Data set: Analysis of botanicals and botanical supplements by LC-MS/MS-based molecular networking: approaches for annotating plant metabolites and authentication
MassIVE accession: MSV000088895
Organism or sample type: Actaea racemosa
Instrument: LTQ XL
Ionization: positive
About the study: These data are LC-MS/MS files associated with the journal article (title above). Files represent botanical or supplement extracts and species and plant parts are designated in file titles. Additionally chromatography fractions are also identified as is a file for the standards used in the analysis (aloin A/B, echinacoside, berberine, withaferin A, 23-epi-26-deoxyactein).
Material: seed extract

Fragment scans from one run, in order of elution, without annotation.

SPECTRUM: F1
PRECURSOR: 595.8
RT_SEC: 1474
# Ion m/z	intensity
243.1	9
331.3	23
469.3	29
470.4	7
509.5	63
510.5	19
523.5	11
535.6	7
577.6	11
595.6	100
END

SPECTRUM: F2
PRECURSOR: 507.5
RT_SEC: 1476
# Ion m/z	intensity
381.3	13
391.1	6
443.4	26
445.4	7
475.4	100
476.5	7
477.6	12
489.6	14
492.4	6
507.5	14
END

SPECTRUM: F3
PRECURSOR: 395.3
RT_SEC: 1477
# Ion m/z	intensity
205.1	19
258.9	3
337.3	5
363.3	17
377.3	18
380.3	100
END

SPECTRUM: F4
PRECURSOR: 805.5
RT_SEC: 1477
# Ion m/z	intensity
363.4	18
381.4	24
435.5	10
659.4	70
677.5	17
691.5	62
713.5	15
745.5	100
773.5	9
782.3	6
END

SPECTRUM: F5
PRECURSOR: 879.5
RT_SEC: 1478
# Ion m/z	intensity
607.7	4
667.5	100
689.4	5
707.6	9
709.6	8
749.5	51
793.5	8
835.5	22
857.6	5
END

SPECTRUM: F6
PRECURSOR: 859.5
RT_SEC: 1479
# Ion m/z	intensity
651.7	17
710.5	12
711.7	68
754.8	15
755.7	71
771.7	100
798.9	17
799.6	75
814.9	12
815.6	98
END

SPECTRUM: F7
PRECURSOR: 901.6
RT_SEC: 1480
# Ion m/z	intensity
689.5	4
729.7	3
771.6	49
775.6	8
814.8	7
815.4	37
836.7	8
857.5	100
858.6	13
879.6	4
END

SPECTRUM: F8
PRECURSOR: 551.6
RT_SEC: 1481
# Ion m/z	intensity
199.1	9
271.2	10
287.2	28
425.3	61
426.4	11
465.5	87
466.4	19
479.5	12
491.5	26
551.5	100
END

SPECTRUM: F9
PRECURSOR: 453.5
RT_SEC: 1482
# Ion m/z	intensity
197.2	6
355.3	6
369.5	6
381.4	11
383.6	7
407.6	13
417.5	14
421.4	10
425.6	21
435.6	100
END

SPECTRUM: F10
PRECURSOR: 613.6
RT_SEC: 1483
# Ion m/z	intensity
267.1	12
475.5	3
481.5	40
482.4	3
495.5	13
535.6	25
553.5	100
554.5	7
555.6	7
595.5	10
END

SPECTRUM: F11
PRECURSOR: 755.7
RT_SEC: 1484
# Ion m/z	intensity
505.5	36
506.4	7
507.5	8
625.5	13
637.6	100
638.6	19
725.5	4
740.6	6
END

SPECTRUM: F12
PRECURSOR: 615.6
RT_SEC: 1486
# Ion m/z	intensity
481.7	8
482.5	12
483.4	36
497.5	13
537.5	22
553.6	6
554.6	14
555.6	100
557.6	10
597.6	13
END

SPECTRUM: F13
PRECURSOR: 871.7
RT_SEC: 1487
# Ion m/z	intensity
667.7	4
707.6	5
727.7	6
767.6	47
783.7	5
785.6	6
795.7	7
811.6	55
827.6	100
853.7	8
END

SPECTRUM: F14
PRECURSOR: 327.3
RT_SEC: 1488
# Ion m/z	intensity
198.9	4
206.9	20
208.9	100
210.9	35
215.3	9
239.2	5
255.7	3
258.8	54
296.3	5
327.3	4
END

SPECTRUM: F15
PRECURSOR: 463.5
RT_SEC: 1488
# Ion m/z	intensity
199.0	24
215.1	16
337.2	100
338.2	15
377.4	38
378.4	8
391.4	10
394.9	6
405.3	5
463.6	41
END

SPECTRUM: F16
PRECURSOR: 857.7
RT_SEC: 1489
# Ion m/z	intensity
475.6	7
535.5	8
553.7	7
649.6	21
709.6	71
753.6	68
769.6	90
771.7	7
797.5	79
813.6	100
END

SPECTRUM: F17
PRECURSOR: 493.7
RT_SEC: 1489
# Ion m/z	intensity
312.0	22
395.4	25
433.4	15
435.5	38
449.5	22
463.5	14
465.4	28
475.5	100
476.6	18
493.5	27
END

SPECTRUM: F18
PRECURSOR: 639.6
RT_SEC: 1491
# Ion m/z	intensity
287.1	15
367.4	35
375.3	15
391.4	9
503.5	47
513.5	25
553.5	62
554.6	16
579.5	59
639.6	100
END

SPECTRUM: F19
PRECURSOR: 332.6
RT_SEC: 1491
# Ion m/z	intensity
118.9	25
212.2	30
214.3	8
217.0	4
240.2	100
241.3	9
END

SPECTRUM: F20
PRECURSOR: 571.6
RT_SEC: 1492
# Ion m/z	intensity
493.6	28
511.5	23
553.5	100
END

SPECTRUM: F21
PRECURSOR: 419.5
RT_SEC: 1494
# Ion m/z	intensity
154.9	6
171.0	10
292.6	5
293.3	100
294.3	9
333.3	16
361.4	3
401.5	3
419.5	16
END

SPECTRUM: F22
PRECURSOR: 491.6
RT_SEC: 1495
# Ion m/z	intensity
374.6	14
433.6	39
434.5	34
447.5	13
453.5	14
459.6	25
463.5	18
473.6	100
476.6	20
491.4	82
END

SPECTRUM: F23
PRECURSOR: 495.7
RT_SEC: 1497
# Ion m/z	intensity
395.5	16
435.5	25
437.5	45
449.4	16
459.5	17
465.5	18
467.6	40
477.5	100
478.5	20
495.6	52
END

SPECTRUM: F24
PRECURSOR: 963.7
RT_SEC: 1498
# Ion m/z	intensity
491.6	10
492.8	18
493.5	100
494.5	7
END

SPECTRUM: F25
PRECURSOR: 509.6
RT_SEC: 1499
# Ion m/z	intensity
382.5	40
383.4	46
393.5	44
422.6	30
423.5	38
441.0	34
477.4	33
479.5	38
491.4	53
509.6	100
END

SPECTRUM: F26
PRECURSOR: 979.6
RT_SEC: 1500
# Ion m/z	intensity
509.6	58
656.0	46
771.2	58
809.7	48
893.5	81
921.8	49
932.5	100
935.6	44
947.2	86
955.8	75
END

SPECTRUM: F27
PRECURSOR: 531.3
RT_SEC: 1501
# Ion m/z	intensity
305.2	8
363.4	44
381.4	27
386.5	4
428.5	4
441.5	4
471.7	5
473.6	25
498.9	6
531.6	100
END

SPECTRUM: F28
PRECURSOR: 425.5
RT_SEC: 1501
# Ion m/z	intensity
281.3	14
351.5	10
357.5	10
365.5	100
366.7	10
381.4	11
389.7	11
395.3	24
397.5	21
407.5	51
END

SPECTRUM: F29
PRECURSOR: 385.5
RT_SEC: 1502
# Ion m/z	intensity
135.1	3
149.1	4
163.1	5
275.4	16
293.4	25
367.5	100
END

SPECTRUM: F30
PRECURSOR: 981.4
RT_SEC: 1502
# Ion m/z	intensity
493.3	15
494.5	14
509.6	100
510.5	87
787.9	8
826.2	7
882.2	5
945.6	6
951.9	14
958.8	5
END
